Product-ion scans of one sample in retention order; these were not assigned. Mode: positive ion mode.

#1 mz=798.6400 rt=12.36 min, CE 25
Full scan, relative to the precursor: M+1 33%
mz:86.0968 ab:38, mz:124.9996 ab:17, mz:184.0728 ab:1000, mz:657.5795 ab:15, mz:798.6388 ab:61

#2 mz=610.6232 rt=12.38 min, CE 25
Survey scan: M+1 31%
mz:262.2520 ab:277, mz:264.2681 ab:198, mz:281.2946 ab:394, mz:282.2782 ab:563, mz:299.3049 ab:529,
mz:309.3255 ab:404, mz:310.3096 ab:527, mz:327.3365 ab:490, mz:355.0690 ab:421, mz:565.5656 ab:1000

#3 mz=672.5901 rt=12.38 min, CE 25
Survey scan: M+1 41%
mz:81.0703 ab:30, mz:89.0601 ab:53, mz:95.0859 ab:34, mz:133.0859 ab:68, mz:243.9566 ab:29,
mz:264.2680 ab:50, mz:467.4018 ab:35, mz:470.7537 ab:28, mz:494.2833 ab:29, mz:672.5889 ab:1000

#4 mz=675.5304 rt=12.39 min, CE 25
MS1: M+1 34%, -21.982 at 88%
mz:184.0729 ab:59, mz:675.5302 ab:1000

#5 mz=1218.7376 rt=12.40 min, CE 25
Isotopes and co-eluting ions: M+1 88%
mz:261.0278 ab:377, mz:279.0381 ab:643, mz:321.0489 ab:168, mz:423.0798 ab:1000, mz:490.3524 ab:155,
mz:644.3318 ab:123, mz:652.4081 ab:573, mz:806.3841 ab:226, mz:1010.6855 ab:143, mz:1172.7311 ab:827

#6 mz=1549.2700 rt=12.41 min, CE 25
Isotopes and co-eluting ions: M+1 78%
mz:86.0968 ab:38, mz:104.1071 ab:16, mz:124.9997 ab:12, mz:184.0728 ab:1000, mz:185.0764 ab:71,
mz:198.0884 ab:22, mz:774.6348 ab:101, mz:775.6390 ab:96, mz:1549.2657 ab:45

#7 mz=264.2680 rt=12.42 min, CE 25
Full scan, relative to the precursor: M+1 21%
mz:82.0657 ab:12, mz:264.2679 ab:1000

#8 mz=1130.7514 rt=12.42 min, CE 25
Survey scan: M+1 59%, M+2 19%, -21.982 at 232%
mz:968.6981 ab:105, mz:1130.7500 ab:1000

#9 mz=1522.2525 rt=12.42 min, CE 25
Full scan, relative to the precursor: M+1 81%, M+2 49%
mz:86.0968 ab:34, mz:104.1072 ab:15, mz:124.9997 ab:12, mz:184.0729 ab:1000, mz:185.0766 ab:18,
mz:198.0884 ab:22, mz:748.6196 ab:106, mz:774.6352 ab:106, mz:1522.2450 ab:46

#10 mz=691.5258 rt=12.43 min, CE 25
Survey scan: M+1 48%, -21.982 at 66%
mz:95.0857 ab:5, mz:184.0729 ab:56, mz:185.0765 ab:9, mz:341.3045 ab:21, mz:351.2285 ab:39,
mz:407.2545 ab:26, mz:691.5249 ab:1000

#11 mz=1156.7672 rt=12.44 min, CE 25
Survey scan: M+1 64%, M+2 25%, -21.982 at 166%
mz:994.7135 ab:102, mz:1156.7664 ab:1000

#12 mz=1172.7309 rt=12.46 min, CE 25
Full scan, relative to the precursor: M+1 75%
mz:184.0727 ab:198, mz:261.0274 ab:497, mz:279.0381 ab:681, mz:321.0493 ab:204, mz:423.0800 ab:1000,
mz:490.3571 ab:174, mz:652.4076 ab:557, mz:806.3778 ab:153, mz:969.7004 ab:396, mz:1010.6824 ab:457

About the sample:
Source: Homo sapiens
Acquired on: ABI Sciex 6600 TripleTOF
Genotype: wild type
Strain: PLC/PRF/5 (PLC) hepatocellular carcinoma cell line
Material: Cultured cells
This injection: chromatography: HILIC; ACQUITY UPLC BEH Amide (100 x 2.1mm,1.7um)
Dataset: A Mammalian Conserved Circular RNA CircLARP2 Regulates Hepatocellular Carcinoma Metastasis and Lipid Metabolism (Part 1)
